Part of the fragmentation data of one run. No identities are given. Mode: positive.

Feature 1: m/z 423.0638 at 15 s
dominant (above 60% of base peak): [203.0517,365.1046]
minor (5-25%): [185.0414,366.1064]
trace (below 5%): [204.0558,367.1100]

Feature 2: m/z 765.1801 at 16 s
dominant (above 60% of base peak): [365.1045]
minor (5-25%): [366.1072,423.0633]
trace (below 5%): [367.1092,425.0616]

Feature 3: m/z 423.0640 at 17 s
dominant (above 60% of base peak): [203.0521,365.1044]
major (25-60%): [185.0417]
minor (5-25%): [204.0593,366.1115]
trace (below 5%): [186.0453]

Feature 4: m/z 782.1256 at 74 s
dominant (above 60% of base peak): [144.0806]
major (25-60%): [161.1075]
minor (5-25%): [145.0820,162.1129,622.0281]
trace (below 5%): [623.0375]

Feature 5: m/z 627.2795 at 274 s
dominant (above 60% of base peak): [624.0337]
minor (5-25%): [175.0762,255.2090,423.0820,542.0049,623.0348,624.2730,625.0427,627.2819]
trace (below 5%): [256.2178,287.0530,441.0893,555.1364,560.0347,573.1265]

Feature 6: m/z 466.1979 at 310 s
dominant (above 60% of base peak): [466.2020]
major (25-60%): [147.0426,225.0892,254.1174]
minor (5-25%): [107.0489,176.0718,242.1144,360.1594]
trace (below 5%): [131.0483,148.0418,150.0527,191.0662,226.0948,255.1185,320.1634,346.1453,361.1608,362.1400]

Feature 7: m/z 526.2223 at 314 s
dominant (above 60% of base peak): [526.2225]
major (25-60%): [254.1173,285.1109]
minor (5-25%): [137.0591,161.0593,177.0558,242.1166,253.0839,255.1195,286.1159,376.1545,390.1710]
trace (below 5%): [138.0601,145.0291,162.0597,163.0703,176.0707,178.0593,256.1282,259.0934,350.1777,377.1523,388.1530,391.1736,402.1711,422.1557,498.2206]

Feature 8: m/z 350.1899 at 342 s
dominant (above 60% of base peak): [350.1895]
major (25-60%): [105.0687]
minor (5-25%): [246.1269]

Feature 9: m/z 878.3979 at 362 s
dominant (above 60% of base peak): [308.1254]
minor (5-25%): [309.1285,326.1358]
trace (below 5%): [327.1388,456.6903,593.2611]

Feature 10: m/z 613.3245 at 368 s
dominant (above 60% of base peak): [137.0590]
minor (5-25%): [138.0626,182.1533,306.2061,308.1250]
trace (below 5%): [170.1533,307.2096,309.1280,328.1868]

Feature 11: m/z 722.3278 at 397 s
dominant (above 60% of base peak): [411.1774]
minor (5-25%): [216.0756,412.1823]
trace (below 5%): [217.0813,413.1841]

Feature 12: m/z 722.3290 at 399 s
dominant (above 60% of base peak): [411.1764]
major (25-60%): [216.0741,441.1858]
minor (5-25%): [193.0831,217.0803,305.2058,336.1901,337.1042,412.1817,442.2001]
trace (below 5%): [184.0742,333.2035,334.2036]

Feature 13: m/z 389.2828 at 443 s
dominant (above 60% of base peak): [135.0431,344.2214]
major (25-60%): [345.2241]
minor (5-25%): [86.0976,112.0757,136.0465,222.1819]
trace (below 5%): [98.0957,133.0673,223.1877,346.2287]

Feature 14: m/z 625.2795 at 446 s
dominant (above 60% of base peak): [622.0289]
major (25-60%): [623.0325]
minor (5-25%): [540.0058]
trace (below 5%): [257.1518,393.9699,475.9936,477.9904,558.0165]

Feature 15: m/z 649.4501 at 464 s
dominant (above 60% of base peak): [649.4534]
minor (5-25%): [184.0728,346.2729]

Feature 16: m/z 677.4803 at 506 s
dominant (above 60% of base peak): [677.4809]

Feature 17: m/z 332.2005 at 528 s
dominant (above 60% of base peak): [248.1062]
major (25-60%): [210.0920]
minor (5-25%): [182.0934,194.0970,197.0833,208.1102,234.0911,249.1100,250.1207,276.1399]
trace (below 5%): [107.0834,135.1150,149.0595,196.0760,198.0879,206.0980,211.0937,221.0849,222.0866,222.1278,224.1102,232.1105,235.0993,236.1051,238.1224,261.1129,262.1181,264.1396]

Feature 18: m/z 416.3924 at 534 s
dominant (above 60% of base peak): [416.3880]
minor (5-25%): [331.2161,372.3635]

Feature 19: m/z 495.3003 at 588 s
dominant (above 60% of base peak): [494.5656,495.2991]
minor (5-25%): [495.5693]
trace (below 5%): [495.3994]

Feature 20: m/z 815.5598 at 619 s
dominant (above 60% of base peak): [815.5613]
minor (5-25%): [184.0725,447.2935,813.5137]
trace (below 5%): [157.1021,175.1362,186.1194,389.2477,505.3356,563.3796,564.3846,621.4254,647.4793,679.4604,737.4963,795.5516]

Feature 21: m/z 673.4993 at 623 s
dominant (above 60% of base peak): [673.5018]
minor (5-25%): [335.2202,391.2411,543.3647,670.4735,671.4821]
trace (below 5%): [336.2193,339.2918,392.2463,479.3617,544.3678,573.4968,669.9689,670.9689]

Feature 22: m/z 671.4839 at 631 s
dominant (above 60% of base peak): [671.4846]
minor (5-25%): [333.2033,573.4877]
trace (below 5%): [239.2381,261.2233,317.2472,334.2063,339.2921,389.2311,505.3835,574.4910,669.4289,669.4698,669.9371]

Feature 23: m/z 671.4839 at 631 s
dominant (above 60% of base peak): [671.4862]
minor (5-25%): [333.1998,573.4909,574.4941,669.4599]
trace (below 5%): [261.2208,313.2729,317.2483,334.2066,335.2097,339.2892,340.2931,389.2313,575.4979,669.9688]

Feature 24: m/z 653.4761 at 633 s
dominant (above 60% of base peak): [653.4791]
minor (5-25%): [317.2096,318.2146,337.2735,339.2911,373.2370]

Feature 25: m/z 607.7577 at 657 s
dominant (above 60% of base peak): [604.7415,605.0692,605.4115,605.4500]
major (25-60%): [277.2159,283.3211,371.2503]

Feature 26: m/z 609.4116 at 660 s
dominant (above 60% of base peak): [609.4164]
minor (5-25%): [606.4807,607.4694]
trace (below 5%): [313.2739,447.2936,496.8255,505.3329]

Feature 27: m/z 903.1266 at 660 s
dominant (above 60% of base peak): [903.1248]
minor (5-25%): [186.1246,737.5012,901.5886]
trace (below 5%): [563.3624]

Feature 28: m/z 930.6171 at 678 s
dominant (above 60% of base peak): [930.6202]
minor (5-25%): [87.0445,533.3306,707.4532,928.1411]
trace (below 5%): [117.0915,200.1225,229.1436,417.2503,476.2979,765.5015,928.6556]

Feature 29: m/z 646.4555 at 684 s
dominant (above 60% of base peak): [467.4106]
major (25-60%): [381.3010,399.3094,409.3304,421.2923,449.3243,468.4142,489.3946]
minor (5-25%): [97.0999,109.0982,125.0963,181.0832,183.0997,183.1745,199.1327,211.2059,257.2093,285.2404,382.3007,410.3321,419.2765,422.2963,427.3451,447.3075,469.4121,490.3947,505.3337,646.4594]

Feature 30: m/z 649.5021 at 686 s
dominant (above 60% of base peak): [647.4843,649.5006]
major (25-60%): [647.4255]
minor (5-25%): [183.0971,237.1458,265.1741,421.2902,447.3023,467.4128,503.3715,647.7559]
trace (below 5%): [125.0932,181.0842,383.3148,389.2448,399.3050,409.2678,411.3509,422.2972,427.3362,449.3289,489.3901,505.3336,525.3496,535.4323,563.3718,646.4689,646.9687]

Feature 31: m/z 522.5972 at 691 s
dominant (above 60% of base peak): [522.5960]
trace (below 5%): [282.2774]

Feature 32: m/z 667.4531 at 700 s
dominant (above 60% of base peak): [667.4526]
trace (below 5%): [621.4284]

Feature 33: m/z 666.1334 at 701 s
dominant (above 60% of base peak): [389.2510,467.3088,663.4644]
major (25-60%): [496.8320]

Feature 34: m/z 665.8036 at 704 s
dominant (above 60% of base peak): [389.2517,409.2780,447.3013,467.3062,495.2639,621.4147]

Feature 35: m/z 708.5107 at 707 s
dominant (above 60% of base peak): [551.3292,607.3909,663.4543]
major (25-60%): [495.2656,552.3335,608.3954,664.4574]
minor (5-25%): [439.2067,496.2719,553.3347,609.3966,665.4556]
trace (below 5%): [440.2087,497.2653,664.3788,708.5153]

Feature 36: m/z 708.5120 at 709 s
dominant (above 60% of base peak): [495.2658,551.3292,607.3917,663.4542]
major (25-60%): [552.3322,608.3950,664.4577]
minor (5-25%): [439.2060,496.2693,553.3347,609.3985,665.4608]
trace (below 5%): [440.2015,497.2748,708.5092]

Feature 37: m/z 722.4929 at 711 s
dominant (above 60% of base peak): [685.4358]
major (25-60%): [686.4382]
minor (5-25%): [495.2707,551.3292,607.3950,663.4540]
trace (below 5%): [496.2759,608.3864,664.4559,685.3167,687.4404]

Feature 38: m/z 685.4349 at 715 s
dominant (above 60% of base peak): [685.4321]
minor (5-25%): [671.4584]

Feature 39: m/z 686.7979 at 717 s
dominant (above 60% of base peak): [686.7990]
minor (5-25%): [615.5009,670.7904]
trace (below 5%): [447.3019,684.4305]

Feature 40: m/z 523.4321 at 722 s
dominant (above 60% of base peak): [252.2690,356.3282,494.4364]
major (25-60%): [266.2796,523.4280]
minor (5-25%): [91.0596,132.0771,149.0996,209.1291,213.1277,270.2749,357.2965,357.3365,390.3830]

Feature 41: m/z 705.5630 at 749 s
dominant (above 60% of base peak): [705.5657]
minor (5-25%): [449.3203,703.5503]
trace (below 5%): [427.3388]

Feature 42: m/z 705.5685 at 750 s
dominant (above 60% of base peak): [705.5657]
minor (5-25%): [211.1287,449.3250,495.4432,703.5515]

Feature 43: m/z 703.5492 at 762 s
dominant (above 60% of base peak): [703.5501]
minor (5-25%): [265.1755,439.3817,503.3786,504.3746]

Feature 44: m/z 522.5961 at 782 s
dominant (above 60% of base peak): [522.5987]
minor (5-25%): [270.3147]

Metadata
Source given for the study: food metagenome
Mass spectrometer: maXis
Sample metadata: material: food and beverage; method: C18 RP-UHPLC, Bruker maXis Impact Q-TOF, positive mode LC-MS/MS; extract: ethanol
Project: Global Foodomics dataset 3500
MassIVE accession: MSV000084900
